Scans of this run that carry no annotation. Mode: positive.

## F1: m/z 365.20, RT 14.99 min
Product m/z	I
347.067	100
329.101	18
319.080	16
346.221	12
301.205	9
347.974	8
179.115	7
305.189	6
332.918	5
321.112	4
303.153	4
180.098	3

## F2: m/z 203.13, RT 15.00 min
Product m/z	I
185.024	100
175.043	13
161.036	8
157.008	4
159.116	4
144.989	4

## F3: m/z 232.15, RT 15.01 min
Product m/z	I
215.078	100
214.026	26
204.057	14
186.059	8
172.042	6
190.104	5
174.131	5
200.061	3

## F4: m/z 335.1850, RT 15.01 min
Product m/z	I
317.082	100
299.141	18
289.067	13
281.162	9
275.127	4
271.260	4
261.024	4
273.127	4
263.111	4

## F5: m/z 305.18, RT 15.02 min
Product m/z	I
287.067	100
259.034	18
245.113	11
269.260	10
287.950	9
205.008	9
261.050	6
247.135	4
277.220	4
231.205	4
227.077	4
207.151	4
241.196	4
286.219	3
216.986	3
215.174	3
163.068	3

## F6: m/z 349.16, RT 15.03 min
Product m/z	I
331.149	100
313.132	15
303.079	14
289.186	7
285.158	7
305.160	6
332.244	3
261.026	3
321.243	3
330.111	3
247.246	3

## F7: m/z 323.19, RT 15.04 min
Product m/z	I
305.059	100
287.015	15
277.149	13
262.978	13
259.024	7
261.127	6
295.177	6
248.978	6
265.073	5
291.219	5
235.159	5
279.082	4
231.109	4
305.881	3

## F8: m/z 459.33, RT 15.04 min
Product m/z	I
441.066	100
442.136	15
423.094	14
415.080	10
413.124	7
414.117	6
404.973	5
399.183	5
395.020	5
397.050	4

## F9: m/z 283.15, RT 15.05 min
Product m/z	I
265.033	100
223.096	14
247.131	12
237.017	8
255.110	8
227.037	6
225.075	5
205.016	4
266.206	4
239.066	4
209.157	4
219.037	3

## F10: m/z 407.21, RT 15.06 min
Product m/z	I
389.069	100
371.044	26
361.174	16
347.141	11
390.044	8
362.208	6
363.287	6
317.162	5
379.069	5
345.161	4
365.208	4
305.111	3

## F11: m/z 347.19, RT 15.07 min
Product m/z	I
329.112	100
287.110	18
311.294	17
301.174	16
319.190	12
328.241	8
283.148	6
303.075	5
273.103	4
285.219	4
315.115	4
269.272	3
293.206	3

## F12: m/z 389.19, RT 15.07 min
Product m/z	I
371.165	100
353.184	19
343.100	18
325.270	15
345.158	9
361.144	8
357.146	6
275.221	5
371.922	5
306.948	4
327.066	4
331.183	4
261.024	3
309.236	3
259.132	3

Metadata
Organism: Spheciospongia vesparium
Instrument: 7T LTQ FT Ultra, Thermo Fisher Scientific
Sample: material: seawater dissolved organic matter extract; setting: near-shore hard bottom reef; treatment: exhalent seawater; method: reverse phase LC, positive ESI, FT-ICR
Title: MetaboLights MTBLS281 - GNPS Sponge exhalent seawater contains a unique chemical profile of dissolved organic matter
Accession: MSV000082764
